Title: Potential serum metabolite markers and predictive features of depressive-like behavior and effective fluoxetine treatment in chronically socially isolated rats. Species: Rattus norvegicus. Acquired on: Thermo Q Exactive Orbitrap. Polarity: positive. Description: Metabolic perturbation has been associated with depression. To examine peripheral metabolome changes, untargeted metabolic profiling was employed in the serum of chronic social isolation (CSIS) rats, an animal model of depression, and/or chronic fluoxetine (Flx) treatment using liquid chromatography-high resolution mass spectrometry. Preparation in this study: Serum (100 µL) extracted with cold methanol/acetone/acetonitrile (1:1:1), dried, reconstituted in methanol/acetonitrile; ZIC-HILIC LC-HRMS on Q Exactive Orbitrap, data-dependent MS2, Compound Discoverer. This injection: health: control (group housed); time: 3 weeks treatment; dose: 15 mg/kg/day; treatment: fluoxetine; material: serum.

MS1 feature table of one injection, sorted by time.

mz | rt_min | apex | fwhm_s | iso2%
102.0910 | 9.54 | 8.4e5 | 16 | -
85.0282 | 9.54 | 4.6e5 | 10 | -
145.0490 | 9.54 | 4.0e5 | 16 | -
221.0914 | 9.54 | 3.2e5 | 13 | -
88.0503 | 9.54 | 3.0e5 | 13 | -
142.0858 | 9.54 | 1.9e5 | 29 | -
127.0385 | 9.54 | 1.9e5 | 26 | -
60.0801 | 9.54 | 1.7e5 | 23 | -
97.0281 | 9.54 | 1.3e5 | 13 | -
512.3331 | 9.60 | 1.4e6 | 19 | -
118.0805 | 9.60 | 1.4e6 | 13 | -
213.9821 | 9.60 | 1.1e6 | 9 | -
110.0198 | 9.60 | 9.9e5 | 13 | -
172.9558 | 9.60 | 9.3e5 | 19 | -
328.1378 | 9.60 | 5.1e5 | 26 | -
600.3278 | 9.60 | 4.7e5 | 13 | -
602.3422 | 9.60 | 2.6e5 | 10 | -
203.0520 | 9.60 | 2.5e5 | 26 | -
310.1275 | 9.60 | 2.0e5 | 22 | -
133.0605 | 9.60 | 1.2e5 | 19 | -
218.1382 | 9.60 | 1.1e5 | 26 | -
184.9326 | 9.60 | 1.0e5 | 32 | -
84.0806 | 9.65 | 1.2e6 | 95 | -
80.0493 | 9.65 | 8.5e5 | 13 | -
76.0755 | 9.65 | 8.5e5 | 13 | -
592.3226 | 9.65 | 7.7e5 | 13 | -
249.0077 | 9.65 | 7.6e5 | 9 | -
114.0911 | 9.65 | 5.4e5 | 13 | -
758.5667 | 9.65 | 4.7e5 | 16 | -
160.0964 | 9.65 | 3.9e5 | 26 | -
552.3274 | 9.65 | 3.8e5 | 19 | -
88.0754 | 9.65 | 3.6e5 | 29 | -
810.5963 | 9.65 | 2.8e5 | 26 | -
159.0911 | 9.65 | 2.8e5 | 23 | -
782.5646 | 9.65 | 2.5e5 | 22 | -
616.3217 | 9.65 | 2.3e5 | 13 | -
230.1379 | 9.65 | 2.2e5 | 19 | -
786.5969 | 9.65 | 2.0e5 | 29 | -
381.2579 | 9.65 | 2.0e5 | 32 | -
79.0414 | 9.65 | 1.9e5 | 19 | -
258.1325 | 9.65 | 1.6e5 | 19 | -
760.5779 | 9.65 | 1.6e5 | 22 | -
223.9875 | 9.65 | 1.5e5 | 29 | -
301.1709 | 9.65 | 1.3e5 | 22 | -
129.1044 | 9.65 | 1.1e5 | 26 | -
280.1375 | 9.65 | 9.9e4 | 29 | -
200.1277 | 9.65 | 9.0e4 | 29 | -
83.0801 | 9.65 | 7.4e4 | 32 | -
158.1082 | 9.70 | 1.5e6 | 13 | -
136.0424 | 9.70 | 1.3e6 | 10 | -
105.0420 | 9.70 | 5.2e5 | 26 | -
126.0659 | 9.70 | 3.6e5 | 16 | -
66.0338 | 9.70 | 1.7e5 | 153 | -
171.1485 | 9.70 | 1.1e5 | 36 | -
83.0398 | 9.70 | 1.1e5 | 75 | -
98.0955 | 9.76 | 7.7e5 | 13 | -
315.1108 | 9.76 | 7.5e5 | 13 | -
140.1066 | 9.76 | 4.0e5 | 13 | -
112.1118 | 9.76 | 2.9e5 | 13 | -
247.1280 | 9.81 | 1.1e6 | 13 | -
413.1362 | 9.81 | 1.1e6 | 13 | -
136.0753 | 9.81 | 3.0e5 | 26 | -
527.0470 | 9.81 | 2.2e5 | 13 | -
297.1432 | 9.81 | 1.0e5 | 26 | -
84.0805 | 9.87 | 8.4e5 | 13 | -
871.0739 | 9.87 | 1.6e5 | 13 | -
79.4501 | 9.87 | 1.3e5 | 16 | -
341.0432 | 9.87 | 9.2e4 | 13 | -
450.0457 | 9.87 | 9.2e4 | 13 | -
340.0460 | 9.92 | 1.3e6 | 20 | -
707.0728 | 9.92 | 9.3e5 | 20 | -
336.0518 | 9.92 | 8.9e5 | 20 | -
285.0457 | 9.92 | 8.5e5 | 20 | -
342.0430 | 9.92 | 6.0e5 | 20 | -
181.0370 | 9.92 | 5.1e5 | 20 | -
393.0484 | 9.92 | 3.8e5 | 16 | -
499.0524 | 9.92 | 2.7e5 | 16 | -
79.2283 | 9.92 | 2.4e5 | 16 | -
448.0494 | 9.92 | 2.3e5 | 16 | -
79.0064 | 9.92 | 1.8e5 | 13 | -
344.0399 | 9.92 | 1.6e5 | 16 | -
442.0573 | 9.92 | 1.3e5 | 13 | -
389.0542 | 9.92 | 1.3e5 | 13 | -
88.0633 | 9.98 | 6.4e5 | 20 | -
275.1954 | 10.03 | 1.1e6 | 9 | -
301.2108 | 10.03 | 1.0e6 | 10 | -
71.0721 | 10.03 | 9.5e4 | 19 | -
156.0738 | 10.08 | 1.3e6 | 9 | -
164.0699 | 10.08 | 1.0e6 | 9 | -
180.0859 | 10.08 | 1.0e6 | 16 | -
95.0488 | 10.08 | 8.4e5 | 13 | -
160.0750 | 10.08 | 8.3e5 | 13 | -
295.1276 | 10.08 | 8.1e5 | 13 | -
144.0807 | 10.08 | 7.0e5 | 13 | -
378.1588 | 10.08 | 4.4e5 | 16 | -
70.0648 | 10.08 | 4.2e5 | 13 | -
85.0281 | 10.08 | 2.6e5 | 19 | -
367.1485 | 10.08 | 2.4e5 | 42 | -
203.1384 | 10.08 | 1.9e5 | 19 | -
255.1329 | 10.13 | 1.4e6 | 19 | -
83.0578 | 10.13 | 5.7e5 | 36 | -
91.9496 | 10.13 | 1.3e5 | 32 | -
174.1120 | 10.19 | 7.2e5 | 10 | -
160.0352 | 10.19 | 4.9e5 | 16 | -
344.0962 | 10.19 | 1.7e5 | 10 | -
121.0806 | 10.24 | 1.5e6 | 10 | -
157.0967 | 10.24 | 6.8e5 | 10 | -
257.0209 | 10.24 | 3.9e5 | 10 | -
67.0416 | 10.24 | 3.5e5 | 160 | -
312.1101 | 10.24 | 3.1e5 | 20 | -
98.0598 | 10.24 | 1.4e5 | 16 | -
468.7783 | 10.24 | 7.9e4 | 16 | -
158.0807 | 10.30 | 5.5e5 | 20 | -
203.1497 | 10.30 | 4.7e5 | 13 | -
120.0652 | 10.30 | 2.3e5 | 10 | -
815.6959 | 10.30 | 1.5e5 | 23 | -
80.0494 | 10.30 | 1.4e5 | 26 | -
810.5979 | 10.30 | 1.0e5 | 26 | -
523.3573 | 10.30 | 8.6e4 | 23 | -
456.1850 | 10.35 | 1.2e6 | 26 | -
148.0965 | 10.35 | 5.0e5 | 16 | -
104.0734 | 10.35 | 3.0e5 | 10 | -
230.1493 | 10.35 | 2.6e5 | 13 | -
105.0677 | 10.35 | 1.3e5 | 16 | -
545.3415 | 10.35 | 1.1e5 | 26 | -
297.1437 | 10.35 | 1.0e5 | 26 | -
703.5717 | 10.35 | 9.6e4 | 20 | -
112.0756 | 10.35 | 9.2e4 | 13 | -
231.1446 | 10.35 | 7.4e4 | 16 | -
61.0528 | 10.35 | 6.5e4 | 13 | -
74.0963 | 10.40 | 9.8e5 | 16 | -
245.1489 | 10.40 | 9.4e5 | 16 | -
132.0653 | 10.40 | 4.4e5 | 10 | -
88.0391 | 10.40 | 3.1e5 | 39 | -
212.0945 | 10.40 | 2.5e5 | 26 | -
178.0858 | 10.40 | 1.9e5 | 16 | -
144.0970 | 10.40 | 1.9e5 | 13 | -
111.0551 | 10.40 | 7.4e4 | 20 | -
153.0655 | 10.40 | 4.7e4 | 20 | -
228.1952 | 10.40 | 4.5e4 | 16 | -
382.2702 | 10.40 | 4.4e4 | 13 | -
198.1120 | 10.40 | 3.4e4 | 20 | -
280.1382 | 10.46 | 8.0e5 | 20 | -
134.0808 | 10.46 | 7.4e5 | 10 | -
64.0158 | 10.46 | 7.3e5 | 78 | -
123.0550 | 10.46 | 7.2e5 | 16 | -
262.1277 | 10.46 | 4.2e5 | 20 | -
86.0598 | 10.46 | 3.7e5 | 13 | -
216.1225 | 10.46 | 2.0e5 | 26 | -
146.1172 | 10.46 | 1.9e5 | 20 | -
195.1224 | 10.46 | 1.6e5 | 26 | -
216.1336 | 10.46 | 1.5e5 | 16 | -
204.1226 | 10.46 | 1.2e5 | 26 | -
76.0756 | 10.46 | 1.0e5 | 20 | -
82.0416 | 10.46 | 6.9e4 | 85 | -
366.3355 | 10.46 | 5.9e4 | 23 | -
390.3356 | 10.46 | 5.3e4 | 23 | -
142.1102 | 10.46 | 4.9e4 | 13 | -
82.0524 | 10.46 | 4.7e4 | 23 | -
88.0504 | 10.46 | 4.6e4 | 16 | -
238.1094 | 10.46 | 4.4e4 | 13 | -
239.1481 | 10.46 | 4.3e4 | 13 | -
97.0758 | 10.46 | 3.9e4 | 16 | -
171.1376 | 10.46 | 3.9e4 | 13 | -
251.1845 | 10.46 | 3.6e4 | 13 | -
178.1222 | 10.46 | 3.6e4 | 20 | -
221.0916 | 10.46 | 3.5e4 | 16 | -
180.1016 | 10.46 | 3.3e4 | 13 | -
85.0605 | 10.46 | 2.5e4 | 13 | -
123.0852 | 10.51 | 9.2e5 | 43 | -
194.1172 | 10.51 | 4.6e5 | 20 | -
79.9894 | 10.51 | 2.8e5 | 16 | -
215.1386 | 10.51 | 7.4e4 | 16 | -
155.1175 | 10.51 | 6.8e4 | 16 | -
106.0523 | 10.51 | 5.1e4 | 20 | -
167.0125 | 10.51 | 4.7e4 | 20 | -
204.1338 | 10.51 | 4.5e4 | 16 | -
87.0996 | 10.51 | 4.1e4 | 16 | -
138.0910 | 10.51 | 3.7e4 | 20 | -
259.0918 | 10.57 | 4.9e5 | 17 | -
138.9950 | 10.57 | 4.9e5 | 20 | -
197.0004 | 10.57 | 4.4e5 | 20 | -
154.9897 | 10.57 | 4.0e5 | 45 | -
224.0111 | 10.57 | 2.8e5 | 13 | -
146.1648 | 10.57 | 2.0e5 | 13 | -
180.0214 | 10.57 | 1.8e5 | 20 | -
180.9894 | 10.57 | 1.4e5 | 13 | -
181.9878 | 10.57 | 8.7e4 | 16 | -
240.1054 | 10.57 | 7.8e4 | 26 | -
125.1071 | 10.57 | 6.9e4 | 20 | -
238.0862 | 10.57 | 6.8e4 | 20 | -
157.1082 | 10.57 | 6.3e4 | 13 | -
208.0600 | 10.57 | 6.0e4 | 20 | -
180.0667 | 10.57 | 5.9e4 | 16 | -
125.0706 | 10.57 | 4.4e4 | 20 | -
222.1134 | 10.57 | 4.4e4 | 20 | -
227.0834 | 10.57 | 4.0e4 | 20 | -
783.5669 | 10.57 | 3.7e4 | 16 | -
167.0447 | 10.57 | 3.6e4 | 13 | -
133.0632 | 10.57 | 3.4e4 | 17 | -
